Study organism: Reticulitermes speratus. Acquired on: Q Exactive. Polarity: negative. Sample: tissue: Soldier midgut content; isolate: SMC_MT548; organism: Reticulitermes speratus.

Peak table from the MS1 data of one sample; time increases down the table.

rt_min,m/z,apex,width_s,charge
2.57,344.8643,3.4e4,18,-
2.57,482.8376,3.2e4,29,-
2.57,237.8970,3.0e4,8,-
2.57,566.7714,3.0e4,20,-
2.57,342.8775,2.9e4,25,-
2.57,503.8027,2.7e4,22,-
2.57,300.9196,2.5e4,29,-
2.57,385.8338,2.2e4,168,-
2.60,237.9297,2.2e4,33,-
2.60,253.9184,1.6e4,43,-
2.64,453.8567,3.1e4,22,-
2.64,369.8595,2.3e4,51,-
2.64,522.8131,2.1e4,27,-
2.64,495.8442,1.6e4,19,-
2.64,389.8929,1.4e4,10,-
2.64,261.0670,1.3e4,62,-
2.68,360.8803,3.2e4,34,-
2.68,359.8706,2.7e4,73,-
2.68,305.8844,2.2e4,31,-
2.68,427.8572,2.2e4,18,-
2.68,276.9948,1.9e4,33,-
2.68,229.9976,1.3e4,43,-
2.68,259.0221,1.3e4,28,-
2.72,328.0580,3.1e4,47,-
2.72,236.9289,3.0e4,57,-
2.72,381.8579,2.3e4,34,-
2.72,262.0147,2.2e4,61,-
2.72,480.9889,1.9e4,53,-
2.72,357.8607,1.7e4,19,-
2.76,309.9206,3.3e4,73,-
2.76,230.9555,3.1e4,54,-
2.76,501.8574,3.0e4,49,-
2.76,283.9098,2.7e4,15,-
2.76,549.8076,1.7e4,15,-
2.76,421.8679,1.5e4,22,-
2.79,365.9105,3.4e4,20,-
2.79,339.8376,2.6e4,24,-
2.79,455.8797,2.6e4,19,-
2.79,445.8306,2.5e4,115,-
2.79,427.8840,2.5e4,25,-
2.79,377.9081,2.3e4,19,-
2.79,306.9445,2.1e4,132,-
2.79,459.8366,2.0e4,104,-
2.79,467.8349,2.0e4,10,-
2.79,342.8243,1.9e4,67,-
2.79,384.8574,1.8e4,43,-
2.79,364.8740,1.6e4,17,-
2.79,422.0445,1.4e4,38,-
2.82,485.8391,3.1e4,19,-
2.82,424.8172,3.0e4,36,-
2.82,350.8672,2.6e4,27,-
2.82,379.8769,2.5e4,17,-
2.82,494.8190,2.5e4,38,-
2.82,493.8185,2.4e4,71,-
2.82,521.2128,1.9e4,37,-
2.82,334.8797,1.8e4,18,-
2.82,323.9097,1.7e4,26,-
2.82,393.8923,1.7e4,22,-
2.82,347.8717,1.6e4,14,-
2.82,277.1441,1.4e4,22,-
2.82,369.9210,1.3e4,15,-
2.82,284.9500,1.3e4,44,-
2.85,469.8646,3.1e4,52,-
2.85,417.8547,2.6e4,17,-
2.85,311.9744,1.7e4,22,-
2.85,343.1239,1.7e4,15,-
2.89,328.8840,2.4e4,17,-
2.89,340.9057,1.9e4,21,-
2.89,260.9825,1.7e4,27,-
2.89,294.9543,1.7e4,16,-
2.92,378.9179,2.9e4,74,-
2.92,267.9098,2.1e4,25,-
2.92,430.9205,2.0e4,183,-
2.92,572.7890,1.8e4,23,-
2.92,474.8334,1.8e4,21,-
2.92,260.9318,1.6e4,60,-
2.97,348.9544,1.8e4,19,-
2.97,346.9241,1.7e4,17,-
2.97,321.9203,1.7e4,74,-
3.00,283.1101,3.4e4,9,-
3.00,295.9142,1.3e4,32,-
3.00,252.9722,1.3e4,16,-
3.00,241.9459,1.2e4,35,-
3.04,226.9656,1.4e4,8,-
3.04,281.9498,1.3e4,27,-
3.09,403.8485,2.4e4,63,-
3.09,243.1599,1.2e4,10,-
3.11,524.8476,2.1e4,111,-
3.11,527.8607,1.3e4,19,-
3.14,292.9575,1.9e4,39,-
3.14,359.9733,1.4e4,32,-
3.14,503.8028,1.4e4,12,-
3.14,543.8349,1.3e4,23,-
3.16,290.0096,1.9e4,179,-
3.16,375.8774,1.8e4,27,-
3.16,444.9101,1.7e4,21,-
3.16,316.8960,1.6e4,48,-
3.20,492.8197,3.1e4,12,-
3.20,463.8155,2.1e4,11,-
3.20,444.8874,1.9e4,49,-
3.20,380.8647,1.8e4,12,-
3.20,491.8227,1.7e4,31,-
3.20,412.8814,1.4e4,14,-
3.20,344.8515,1.2e4,90,-
3.24,221.9877,2.3e4,108,-
3.24,416.8776,2.0e4,131,-
3.24,469.1370,1.9e4,34,-
3.24,437.8462,1.6e4,22,-
3.24,457.8337,1.6e4,54,-
3.24,296.9129,1.5e4,14,-
3.24,358.8191,1.5e4,57,-
3.27,476.8295,1.8e4,20,-
3.27,488.8768,1.7e4,12,-
3.27,455.8801,1.2e4,11,-
3.31,410.9343,1.9e4,43,-
3.31,345.8923,1.5e4,31,-
3.31,362.8641,1.4e4,15,-
3.31,540.8208,1.3e4,18,-
3.34,321.8718,1.7e4,23,-
3.34,398.8376,1.6e4,35,-
3.34,486.7874,1.5e4,32,-
3.34,265.8505,1.3e4,57,-
3.34,496.7878,1.3e4,20,-
3.37,264.9347,1.8e4,30,-
3.37,232.8969,1.5e4,44,-
3.37,419.8542,1.5e4,29,-
3.37,513.8175,1.2e4,17,-
3.39,260.9159,3.3e4,73,-
3.39,273.8811,1.5e4,48,-
3.41,441.9127,1.6e4,13,-
3.41,313.8711,1.5e4,42,-
3.41,307.9367,1.2e4,29,-
3.41,457.8792,1.2e4,24,-
3.44,246.9648,3.0e4,87,-
3.44,427.8573,2.2e4,37,-
3.44,350.8673,1.4e4,21,-
3.47,462.8789,2.2e4,82,-
3.47,380.8651,1.9e4,17,-
3.47,441.8349,1.9e4,45,-
3.47,382.9394,1.8e4,22,-
3.47,476.8470,1.7e4,44,-
3.47,488.8073,1.5e4,32,-
3.47,465.8194,1.5e4,15,-
3.47,230.9856,1.3e4,44,-
3.51,474.8327,2.9e4,36,-
3.51,404.8465,2.9e4,20,-
3.51,523.7731,2.8e4,31,-
3.51,494.8198,2.3e4,34,-
3.51,534.8036,2.3e4,21,-
3.51,468.8165,2.2e4,21,-
3.51,239.1284,2.2e4,24,-
3.51,450.8442,2.1e4,74,-
3.51,374.8456,1.9e4,80,-
3.51,484.7893,1.8e4,17,-
3.51,342.8769,1.8e4,10,-
3.51,511.8169,1.7e4,44,-
3.51,618.7848,1.6e4,16,-
3.51,386.8808,1.6e4,9,-
3.51,268.8736,1.5e4,21,-
3.54,381.1494,3.4e4,8,-
3.54,291.0285,2.1e4,66,-
3.54,298.9138,2.0e4,137,-
3.54,393.8926,2.0e4,22,-
3.54,492.8045,1.8e4,41,-
3.54,368.9146,1.7e4,17,-
3.54,434.1637,1.4e4,21,-
3.58,453.8205,1.7e4,65,-
3.62,426.8329,2.3e4,18,-
3.62,444.9098,1.9e4,25,-
3.62,426.8671,1.7e4,14,-
3.62,439.8132,1.3e4,40,-
3.65,377.8433,3.1e4,58,-
3.65,533.8048,1.2e4,14,-
3.68,268.9720,1.9e4,116,-
3.68,292.9580,1.8e4,17,-
3.68,508.7968,1.6e4,17,-
3.68,292.9672,1.6e4,121,-
3.68,472.9042,1.5e4,24,-
3.68,388.8415,1.3e4,21,-
3.68,281.9498,1.2e4,17,-
3.70,330.8988,2.1e4,96,-
3.70,338.8740,1.8e4,60,-
3.73,536.8034,2.2e4,27,-
3.73,389.9078,1.6e4,153,-
3.73,387.8329,1.5e4,47,-
3.73,406.9022,1.3e4,26,-
3.76,270.9287,2.9e4,174,-
3.76,427.8574,1.9e4,12,-
3.76,488.8774,1.8e4,23,-
3.76,320.9068,1.6e4,66,-
3.76,540.8206,1.6e4,44,-
3.76,459.8041,1.3e4,13,-
3.79,431.8787,2.6e4,19,-
3.79,318.8933,2.1e4,15,-
3.79,350.9231,1.9e4,31,-
3.79,253.9185,1.7e4,23,-
3.79,344.9782,1.6e4,25,-
3.79,353.8543,1.2e4,47,-
3.83,296.9129,2.0e4,18,-
3.83,410.9346,1.6e4,32,-
